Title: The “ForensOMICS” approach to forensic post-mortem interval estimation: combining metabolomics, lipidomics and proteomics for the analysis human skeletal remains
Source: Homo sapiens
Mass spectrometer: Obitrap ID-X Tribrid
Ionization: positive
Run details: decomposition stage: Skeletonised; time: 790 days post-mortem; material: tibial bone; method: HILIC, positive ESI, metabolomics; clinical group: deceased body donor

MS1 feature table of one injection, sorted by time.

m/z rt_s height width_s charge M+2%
259.151 583 1.6e5 5 - -
328.197 583 1.3e5 6 - -
118.086 584 3.4e5 13 - -
396.224 584 2.9e5 5 1 -
366.174 584 1.8e5 6 1 -
239.111 584 1.6e5 9 - -
580.271 584 1.3e5 4 1 -
230.095 584 9.1e4 5 - -
554.293 584 9.0e4 5 - -
310.148 584 8.2e4 4 - -
351.164 584 7.9e4 7 1 -
344.192 584 7.1e4 5 - -
329.181 584 6.9e4 5 - -
187.107 584 5.9e4 5 - -
602.253 584 5.9e4 5 - -
632.311 584 5.6e4 4 - -
553.297 584 5.5e4 2 - -
687.932 584 5.3e4 5 - -
567.025 584 5.1e4 8 - -
384.224 584 5.0e4 5 - -
372.272 585 6.7e4 5 - -
418.206 585 1.1e5 6 - -
561.273 585 9.2e4 5 1 -
336.163 585 8.3e4 6 - -
314.181 585 5.0e4 6 - -
195.073 586 3.3e5 4 1 -
122.081 586 5.5e4 5 - -
549.414 586 1.4e5 46 - -
350.179 586 1.2e5 8 1 -
260.160 586 7.8e4 3 - -
513.386 586 6.1e4 14 - -
385.219 586 5.2e4 4 - -
126.055 587 2.6e5 5 - -
407.201 587 1.7e5 5 1 -
534.263 587 1.1e5 5 1 -
270.144 587 9.6e4 7 - -
455.308 587 7.5e4 4 1 -
527.281 587 7.2e4 5 - -
512.281 587 7.0e4 3 - -
210.084 588 2.4e5 6 1 -
490.237 588 2.3e5 5 1 -
468.256 588 7.6e4 6 1 -
188.102 589 2.1e5 5 1 -
266.110 589 1.3e5 4 - -
288.092 589 7.5e4 4 - -
507.255 589 4.6e4 5 - -
323.111 589 4.7e4 4 - -
322.148 590 2.8e5 4 1 -
300.166 590 1.7e5 4 1 -
295.137 590 1.5e5 5 - -
315.165 591 2.8e5 4 1 -
645.966 591 1.2e5 11 2 -
501.266 591 1.2e5 5 1 -
520.247 591 1.1e5 5 1 -
370.208 591 9.5e4 9 - -
363.163 591 9.4e4 5 - -
301.234 591 9.3e4 6 - -
748.534 591 8.9e4 2 - -
849.444 591 8.7e4 3 - -
253.126 591 8.5e4 4 - -
254.110 591 7.5e4 4 - -
433.240 591 7.2e4 5 - -
505.890 591 6.7e4 3 - -
477.242 591 6.5e4 7 - -
548.726 591 6.2e4 5 - -
587.289 591 5.8e4 2 - -
528.277 591 5.6e4 9 - -
707.358 591 5.5e4 4 2 -
644.345 591 5.4e4 8 - -
430.229 591 5.1e4 5 - -
624.454 591 5.1e4 4 - -
539.048 591 4.8e4 4 - -
677.324 591 4.7e4 7 - -
779.406 591 4.7e4 5 - -
187.051 592 5.2e4 5 - -
173.459 592 7.8e4 8 - -
513.265 592 5.2e4 6 - -
879.609 592 4.7e4 4 - -
393.185 593 1.4e5 5 1 -
467.260 593 1.3e5 6 - -
489.242 593 3.0e5 5 - -
535.258 593 1.9e5 4 1 -
239.111 593 1.7e5 5 - -
173.462 593 1.5e5 6 - -
407.201 593 1.4e5 5 - -
336.163 593 1.3e5 7 - -
463.227 593 1.3e5 8 - -
505.389 593 9.1e4 18 - -
371.203 593 8.0e4 8 - -
508.324 593 7.7e4 2 - -
351.165 593 6.0e4 3 - -
775.483 593 5.4e4 3 - -
578.077 593 5.3e4 5 - -
380.190 593 4.9e4 5 - -
655.341 593 4.6e4 5 - -
464.222 594 1.1e5 9 1 -
469.240 595 2.4e5 5 1 -
281.121 595 2.1e5 5 1 -
299.171 595 1.6e5 6 - -
769.544 595 1.5e5 10 - -
259.139 595 1.2e5 5 - -
449.211 595 1.1e5 4 - -
603.285 595 1.1e5 5 1 -
321.152 595 9.5e4 6 - -
708.330 595 9.0e4 5 - -
689.991 595 8.7e4 17 - -
203.113 595 8.1e4 3 - -
575.289 595 8.0e4 6 1 -
563.401 595 7.1e4 2 - -
548.279 595 6.2e4 6 - -
416.213 595 6.1e4 5 - -
230.149 595 6.1e4 3 - -
572.302 595 5.2e4 5 - -
553.307 595 4.8e4 5 - -
427.229 596 5.1e4 5 - -
118.086 596 3.1e5 5 - -
302.181 596 1.0e5 6 - -
523.000 596 6.2e4 4 - -
637.467 597 2.8e5 23 - -
703.506 597 2.3e5 33 2 -
659.982 597 1.9e5 61 - -
392.190 597 1.9e5 9 - -
174.459 597 1.6e5 6 - -
456.245 597 1.5e5 6 - -
566.292 597 1.4e5 5 - -
711.503 597 1.4e5 6 - -
579.425 597 1.4e5 18 - -
791.558 597 1.2e5 2 - -
571.929 597 1.1e5 62 - -
623.952 597 1.1e5 12 - -
667.979 597 1.0e5 11 - -
198.084 597 9.9e4 5 - -
601.939 597 9.5e4 21 - -
590.289 597 9.4e4 5 - -
577.743 597 9.0e4 2 - -
682.496 597 8.8e4 34 - -
814.072 597 7.9e4 10 2 -
770.548 597 7.9e4 8 - -
563.067 597 7.4e4 4 - -
548.392 597 7.4e4 6 - -
681.356 597 7.1e4 5 - -
452.250 597 6.9e4 10 - -
740.462 597 6.7e4 9 - -
621.391 597 6.1e4 8 - -
799.556 597 6.0e4 3 - -
558.417 597 5.8e4 3 - -
816.639 597 5.5e4 9 - -
775.984 597 5.4e4 7 - -
528.405 597 5.4e4 4 - -
784.488 597 5.4e4 12 - -
731.457 597 4.9e4 5 - -
739.402 597 4.9e4 5 - -
643.851 597 4.6e4 4 - -
253.126 598 1.8e5 5 - -
549.275 598 5.2e4 4 - -
359.192 599 2.0e5 4 1 -
287.218 599 1.9e5 5 1 -
475.227 599 1.8e5 5 1 -
532.249 599 1.1e5 6 - -
437.211 599 1.1e5 8 1 -
378.175 599 1.0e5 5 - -
704.509 599 7.5e4 13 - -
254.110 599 6.8e4 4 - -
429.292 599 6.7e4 4 - -
382.256 599 6.6e4 3 - -
510.267 599 5.9e4 6 - -
420.185 599 5.4e4 6 - -
340.159 599 4.9e4 7 - -
631.316 599 4.8e4 5 - -
381.174 599 4.7e4 4 - -
615.453 600 3.2e5 3 1 -
118.086 600 3.2e5 11 - -
659.480 600 2.9e5 30 1 -
357.176 600 2.5e5 4 - -
571.427 600 2.4e5 18 - -
382.208 600 2.3e5 8 - -
520.331 600 2.2e5 57 1 -
476.306 600 2.2e5 83 - -
637.968 600 1.9e5 61 2 -
393.186 600 1.9e5 4 1 -
667.477 600 1.9e5 2 - -
593.942 600 1.9e5 19 - -
645.464 600 1.9e5 2 - -
564.357 600 1.8e5 25 - -
453.245 600 1.7e5 7 - -
770.047 600 1.6e5 15 - -
549.916 600 1.5e5 7 - -
324.163 600 1.3e5 9 - -
356.192 600 1.3e5 5 - -
591.286 600 1.2e5 6 - -
430.229 600 1.2e5 3 - -
231.145 600 1.2e5 4 - -
813.571 600 1.1e5 3 - -
733.516 600 1.1e5 5 - -
404.190 600 1.0e5 8 1 -
857.596 600 1.0e5 3 - -
535.399 600 9.9e4 11 - -
835.583 600 8.0e4 3 1 -
687.431 600 7.8e4 3 - -
643.405 600 7.7e4 2 2 -
